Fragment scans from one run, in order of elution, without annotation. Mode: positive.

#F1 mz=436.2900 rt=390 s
142.1003 5
160.0918 6
264.3327 4
277.2030 5
292.3346 5
325.2021 5
337.2705 6
372.2607 5
373.3027 32
376.2716 10
377.2482 6
378.3564 25
390.4647 8
391.3502 15
392.3036 31
395.3934 5
407.7648 5
418.3199 100
419.3123 29

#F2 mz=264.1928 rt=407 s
121.0286 3
149.0597 22
150.0631 23
165.0699 5
175.1120 4
183.0805 11
184.0840 3
189.0912 7
189.1275 3
190.0854 26
190.1003 4
201.1277 5
202.1314 4
204.1381 4
217.1221 6
217.1590 4
218.1272 3
222.9771 11
232.1334 18
245.1539 3
246.1852 13
264.1935 100

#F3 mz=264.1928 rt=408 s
149.0150 17
150.0629 13
178.0545 5
189.1552 5
190.0565 14
201.1422 5
202.0442 8
204.0969 6
206.1438 5
218.0831 9
219.1209 7
232.0698 100
232.9202 5
236.2092 21
245.1929 4
246.1511 43
247.1958 32

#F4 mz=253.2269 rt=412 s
113.0165 5
122.9838 7
149.0186 5
153.0743 5
175.0721 5
177.1400 5
179.1496 4
193.0631 12
195.1526 16
197.0697 6
207.1031 9
211.0249 12
217.1156 28
225.1495 15
235.1291 100
236.1401 10

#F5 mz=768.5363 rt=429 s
376.3174 52
393.1977 100
414.3362 23
465.2125 63
485.3524 41
487.4086 19
502.2388 23
583.6354 19
627.6201 79
633.4518 25
670.6241 67
701.8889 36
708.0537 40
710.5564 20
721.2291 34
725.2835 46
733.1375 35
737.8677 20
739.4227 21
750.4072 72
751.3757 80
756.9219 44

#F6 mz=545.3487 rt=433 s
169.2053 9
170.1750 53
295.2530 14
353.3095 10
369.3432 10
376.3690 100
413.3540 13
429.3780 37
433.4710 11
457.4206 10
469.3623 9
471.4024 15
485.4046 43
486.9340 18
510.3366 13
513.6146 16
517.6777 9
526.5798 12
527.2880 45
527.9125 11
528.6724 17
536.4517 16

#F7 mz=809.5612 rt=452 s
207.9685 14
398.2310 8
432.2633 13
433.3775 13
434.3220 100
532.3581 7
603.6667 14
624.7339 20
625.7194 21
655.7380 11
712.7231 8
722.8635 7
723.6758 8
725.2606 11
765.3276 8
766.1086 8
768.3293 7
773.4557 10
780.2814 8
787.8329 7
791.4385 22
792.3429 23

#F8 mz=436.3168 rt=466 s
323.0294 5
335.2524 6
351.1174 5
376.3389 33
377.3195 100
378.3249 43
380.4062 5
391.7471 6
417.2498 5
418.3487 17
419.3762 21

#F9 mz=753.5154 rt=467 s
303.1889 6
376.2595 62
377.2625 100
378.2651 62
685.0474 4

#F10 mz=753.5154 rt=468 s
376.2500 61
377.2448 100
378.2306 58

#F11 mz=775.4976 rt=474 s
398.2411 59
399.2443 100
400.2471 57

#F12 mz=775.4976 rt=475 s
398.2336 59
399.2460 100
400.2473 62

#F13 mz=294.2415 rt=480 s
170.0557 7
209.0663 5
210.0890 7
259.1757 9
276.2136 20
277.1859 100

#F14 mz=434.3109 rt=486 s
193.8733 4
304.1452 4
376.2592 100
434.3130 54

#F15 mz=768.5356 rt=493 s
339.2369 5
376.2338 73
393.2242 100
627.6673 6
676.2308 8
682.9470 6
708.3266 13
709.3501 6
726.0093 4
748.6575 7
750.1075 12
751.0018 7
751.6840 70

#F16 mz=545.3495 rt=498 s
170.1991 56
313.2946 5
357.9075 6
376.3334 100
377.2516 16
417.3120 6
460.1632 7
485.5007 13
487.1343 8
496.5536 7
501.1620 8
527.2684 28
528.4631 10

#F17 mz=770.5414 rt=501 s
393.2885 37
395.3509 37
466.3072 68
467.4707 75
531.3210 83
549.3377 35
563.8661 48
619.6259 41
627.6189 37
633.1980 41
685.1166 55
686.0801 100
689.3190 40
690.4440 55
692.2891 41
697.5255 39
699.5116 52
711.1224 39
726.1367 37
734.3237 42
752.1953 49
753.3721 75

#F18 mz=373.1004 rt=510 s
193.1648 5
201.0051 6
251.1096 7
263.2560 5
283.2673 12
290.0423 12
313.2595 10
315.2026 16
316.2454 6
317.1410 8
327.3035 5
328.2224 9
329.2437 8
331.1338 7
335.2701 5
336.3745 6
341.3432 5
345.4044 9
354.4182 7
355.2874 68
356.1882 100
359.2237 5

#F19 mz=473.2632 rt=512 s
283.2483 8
289.1276 10
333.1285 8
339.2242 9
371.1976 30
372.2943 8
374.3304 100
376.3805 10
388.3547 10
389.1457 11
391.1730 15
413.2754 51
415.1790 29
416.2441 8
417.3117 46
426.4582 13
429.3623 13
441.3809 16
443.0576 14
454.4472 10
455.2846 58
456.1785 67

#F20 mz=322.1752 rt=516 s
171.0822 7
184.0771 6
221.1957 7
226.1039 8
237.9841 6
241.0122 7
248.2106 8
262.2551 8
263.1507 10
264.2325 14
265.3194 14
266.9734 7
275.3085 5
276.2221 13
277.2720 13
279.1850 9
280.0970 10
294.3084 9
303.2302 9
304.2201 100
305.2376 65
322.1730 71

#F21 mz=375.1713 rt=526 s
263.0521 4
293.2131 5
319.1266 100
358.2830 4

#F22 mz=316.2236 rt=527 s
206.2108 14
280.3169 16
281.2821 7
289.3020 6
297.1868 6
298.2197 100
299.1751 39

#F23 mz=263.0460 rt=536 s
113.0587 6
135.0582 4
140.9697 100
149.0568 9
163.0829 9
165.0446 5
175.0518 4
179.1159 5
189.0671 4
193.0396 5
200.9987 4
203.1129 6
205.0919 7
207.1526 11
217.1028 21
221.1766 7
227.1906 6
235.1678 7
244.1472 9
245.1166 95

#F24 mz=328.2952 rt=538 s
98.9838 22
102.9868 12
105.0330 39
117.9344 10
122.0782 11
149.0596 23
150.0632 20
179.1028 35
180.1089 49
194.0320 13
205.0863 71
206.0890 100
225.9693 11
227.8802 10
240.1625 24
242.2731 10
248.2234 11
251.8479 12
295.2196 12
299.1528 11
299.8904 10
310.1513 51

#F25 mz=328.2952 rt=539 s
105.0156 12
149.1378 13
150.1396 8
179.0960 9
180.0643 13
202.1045 8
205.1063 30
206.1071 58
207.1254 8
209.1675 7
230.0940 9
240.1274 29
250.9628 25
252.0110 11
252.9773 30
255.1288 10
283.2965 8
293.3253 11
294.2207 7
296.2307 10
310.3526 100
311.2084 95

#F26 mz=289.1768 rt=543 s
88.0299 14
89.0942 5
105.9778 51
107.1321 12
149.0592 9
167.1059 5
175.0796 5
177.0972 8
189.1794 9
191.1467 5
215.1306 10
227.1318 11
228.2161 6
229.2206 11
231.2237 9
233.1157 14
243.1904 10
246.9507 5
261.2369 20
270.2724 6
271.1321 100
272.1067 8

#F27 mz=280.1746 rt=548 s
88.9988 21
145.0741 44
150.9453 13
165.1331 5
206.2315 6
207.0208 9
245.1920 30
262.2053 18
263.1420 100

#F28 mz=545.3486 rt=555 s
253.1761 17
295.2197 15
365.1107 10
376.2812 14
383.3290 19
399.3519 10
413.3418 38
430.3555 10
446.2000 22
451.4046 10
460.2265 30
469.7101 12
471.3018 22
485.3952 100
487.3618 43
489.1259 11
501.0580 13
509.5017 12
510.4009 21
519.9685 10
527.4164 86
528.2667 27

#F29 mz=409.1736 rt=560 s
251.2555 7
279.1378 8
307.2857 11
308.2160 7
327.1823 48
331.1944 8
335.2906 17
336.2148 21
349.2622 19
350.4054 7
351.2592 22
353.1542 9
355.2697 7
363.2946 12
364.2336 7
365.2110 7
373.2491 10
374.3129 14
390.1755 19
391.3000 95
392.2414 100
394.2800 27

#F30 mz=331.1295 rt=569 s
83.0817 6
174.9567 62
181.0296 7
226.9946 6
231.0821 39
253.0411 12
255.0435 7
271.2393 7
273.1907 7
275.0165 100
312.2301 5
313.2480 29
314.2856 5

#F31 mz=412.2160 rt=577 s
292.3143 8
301.2285 13
312.3855 9
323.2618 10
324.2395 7
327.2307 13
328.2866 16
329.2871 26
330.2627 8
337.2454 9
338.3680 14
351.2773 36
352.1729 32
353.0651 7
354.0859 9
366.3458 8
367.3524 8
367.9759 7
377.3544 9
393.2198 31
394.3072 100
395.4011 54

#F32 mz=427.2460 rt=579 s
128.9510 4
269.2180 19
287.2806 5
367.2455 5
409.3255 11
410.2385 100

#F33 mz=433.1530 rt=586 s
215.0927 12
223.0550 10
244.9781 14
271.1923 4
279.1104 34
321.0352 42
335.2430 12
377.1406 100
388.2621 5

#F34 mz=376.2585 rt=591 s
209.1269 6
293.1570 47
302.1411 21
319.0603 50
320.1082 100
358.2012 47
359.2387 4

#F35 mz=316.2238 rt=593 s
246.2132 19
280.3107 12
281.2498 5
298.2213 100
299.1867 18
316.2284 63

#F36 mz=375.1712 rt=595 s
263.0470 24
319.1095 99
375.1725 100

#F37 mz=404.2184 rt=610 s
98.8581 33
100.8878 30
128.9526 39
186.9173 33
205.1099 43
211.1895 33
230.9243 39
248.1619 45
277.7835 39
284.2651 35
292.2025 45
300.7055 29
320.1948 74
341.6998 39
349.0599 100
383.9958 33

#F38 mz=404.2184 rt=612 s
196.1480 4
282.1595 5
284.3240 4
292.1505 7
302.2189 8
317.1296 5
319.0923 7
320.2961 6
321.2487 4
326.1619 13
332.1420 20
341.2524 11
343.2741 5
347.2337 10
349.2270 7
358.3055 7
359.4027 10
369.3033 10
376.3491 20
386.3145 100
387.2275 52
395.9122 13

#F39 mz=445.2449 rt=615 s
123.0599 4
255.0988 4
311.1846 6
325.2886 5
341.1250 6
360.3524 7
362.9406 5
371.2809 7
385.1419 9
387.2691 11
389.4162 4
399.3977 6
400.2021 5
403.2840 4
415.2820 4
426.3621 7
427.4147 32
428.3693 12
429.1947 100
436.8879 11

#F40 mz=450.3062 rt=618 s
365.2526 4
391.4377 4
392.3835 100
393.1713 5
394.1738 18
432.4280 16
433.4095 8

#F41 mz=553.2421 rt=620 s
463.2657 4
468.0896 5
477.4337 4
490.7463 5
493.5262 10
494.4333 5
495.3111 100
522.5369 5
534.7164 8
535.4957 22
536.5249 14

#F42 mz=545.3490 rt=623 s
281.1170 33
319.1283 14
339.2205 14
355.1363 14
359.7771 21
372.2007 20
383.2847 18
404.4134 15
427.3692 16
444.1744 13
447.0501 11
460.2420 31
469.3192 27
485.1873 88
486.6581 16
487.4054 50
489.2015 18
499.2154 19
509.2267 16
513.3533 14
527.3337 100
528.3732 64

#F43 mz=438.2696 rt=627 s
392.2937 4
393.2249 24
420.4081 13
421.2581 100

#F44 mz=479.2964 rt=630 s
309.2571 8
347.8264 10
363.2640 8
377.2498 8
381.2122 13
392.2647 63
394.1500 12
395.0903 13
397.3736 8
402.3810 22
405.4659 8
419.3496 16
421.3828 34
423.2481 30
433.3984 11
434.3657 18
437.2974 9
443.4754 11
460.4738 18
461.4084 100
462.4422 53
467.8880 13

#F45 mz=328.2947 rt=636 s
105.0333 68
106.0367 34
149.0601 8
150.0636 9
154.0733 9
177.0548 7
177.0907 5
178.0581 12
178.0941 5
205.0861 55
206.0892 78
226.8866 9
233.0354 4
234.0400 14
252.0489 5
282.1207 14
292.2245 10
310.1520 100

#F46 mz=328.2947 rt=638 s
105.0105 11
106.0270 6
205.0384 26
206.0482 62
251.1256 5
252.1536 5
253.0690 8
292.2913 17
310.2030 100
311.2504 19

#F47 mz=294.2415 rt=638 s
99.0804 5
121.1012 5
135.1170 6
149.1328 3
151.1119 5
161.1327 8
163.1118 4
175.1482 4
179.1432 22
193.1591 4
196.1697 13
241.1953 6
249.2215 3
259.2059 15
276.2324 6
277.2165 66
294.2410 100

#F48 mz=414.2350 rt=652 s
231.1400 1
296.0486 1
301.1812 1
315.1724 1
318.3685 1
325.2837 1
329.0919 2
336.2411 2
337.2859 1
354.1702 4
355.2490 1
356.2576 2
357.2174 1
368.1350 2
369.2721 4
372.8391 1
382.3166 1
395.2781 2
396.2343 9
397.2298 8
405.4258 1
414.2308 100

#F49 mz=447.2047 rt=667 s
141.0860 8
289.2015 7
297.1933 5
353.1728 66
354.1464 6
391.1140 100
392.1417 6
429.2825 9
431.0628 5

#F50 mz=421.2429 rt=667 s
235.1187 12
236.1272 7
253.1297 6
291.1942 100
337.1871 5
375.2517 39
376.2596 63

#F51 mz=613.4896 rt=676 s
318.2661 100
356.0969 24
357.1534 8
358.2031 15
458.4537 18
474.5104 9
501.5552 12
502.4151 8
528.6492 17
531.1977 10
553.2831 13
554.1996 9
555.8890 14
556.9538 13
568.5275 21
569.3849 9
578.6211 11
581.3742 9
582.5007 8
590.9609 10
595.5024 40
596.3454 30

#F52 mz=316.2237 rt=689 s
99.1333 1
117.0934 2
149.0637 5
179.1699 2
193.2430 1
194.1357 2
204.0973 2
210.1129 1
231.1461 1
238.1334 2
256.1091 3
257.2987 2
259.2481 5
260.1699 5
270.2196 2
271.2426 2
272.3159 1
281.2633 2
292.9368 2
298.3262 26
299.2295 11
316.2283 100

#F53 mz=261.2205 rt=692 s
121.0368 6
135.0401 11
145.0229 4
147.0617 5
149.0674 15
159.0616 4
161.0717 7
163.0974 18
173.1414 7
177.1039 9
187.1010 5
233.1887 6
243.1894 100

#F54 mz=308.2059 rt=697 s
92.1287 9
110.9729 9
133.9197 9
141.9620 9
207.1126 100
211.2367 9
224.1394 54
224.9787 15
263.2419 9
266.9895 56
290.1721 14
291.1948 46
291.2310 19

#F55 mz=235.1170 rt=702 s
69.0599 5
83.1109 8
97.0031 38
111.0462 5
121.0628 6
123.0999 6
133.0093 4
135.0837 9
137.0508 10
149.1116 10
151.0235 15
161.0767 11
165.0356 75
175.1283 8
177.0675 6
179.0697 22
189.1686 9
193.0682 17
207.1444 10
217.1500 100

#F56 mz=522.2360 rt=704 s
337.3840 26
350.2475 4
362.0965 7
424.4726 6
437.0678 5
440.2499 5
448.1286 9
449.2043 100
462.1666 23
464.6817 5
466.2545 16
503.7596 6
504.4551 46
505.3325 58
513.9244 5

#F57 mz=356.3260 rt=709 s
103.0227 6
149.0792 17
189.1140 11
191.1943 6
192.0964 7
216.1077 6
224.1819 7
234.0878 16
255.0767 21
256.1953 23
282.1355 8
299.3589 13
300.2463 21
311.2716 8
312.1717 11
318.3354 18
321.2599 10
328.2606 6
329.3120 6
338.2607 100
339.3191 16
347.6830 16

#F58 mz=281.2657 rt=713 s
245.2097 12
246.1892 42
263.2325 29
264.1964 100

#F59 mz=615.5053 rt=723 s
318.2917 27
320.3724 52
411.4195 14
475.4213 18
503.5358 34
504.5887 16
529.3930 18
531.1267 16
542.9676 15
554.8043 16
555.4320 19
556.2795 17
557.4172 34
558.2930 15
579.3812 17
584.5861 29
596.9774 17
597.7068 100
598.4412 49
599.4781 53
604.4496 17
606.5383 36

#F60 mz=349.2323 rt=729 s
123.1215 6
168.0329 5
179.1041 4
182.1573 7
199.0661 25
207.0320 5
219.1416 5
221.1944 5
241.1943 4
247.2619 8
250.1020 5
264.9684 4
275.1713 4
291.2698 12
293.0426 36
303.1440 6
305.3797 5
319.1216 4
321.2177 9
331.3389 100
332.2180 9

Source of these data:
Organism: Homo sapiens
Instrument: LTQ Orbitrap Velos
Study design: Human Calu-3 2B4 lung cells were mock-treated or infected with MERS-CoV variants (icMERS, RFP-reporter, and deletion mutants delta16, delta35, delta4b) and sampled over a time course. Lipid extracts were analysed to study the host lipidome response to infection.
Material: Calu-3 2B4 cells
Time: 24 hours
Treatment: mock infection
Method: lipidomics, positive mode
Data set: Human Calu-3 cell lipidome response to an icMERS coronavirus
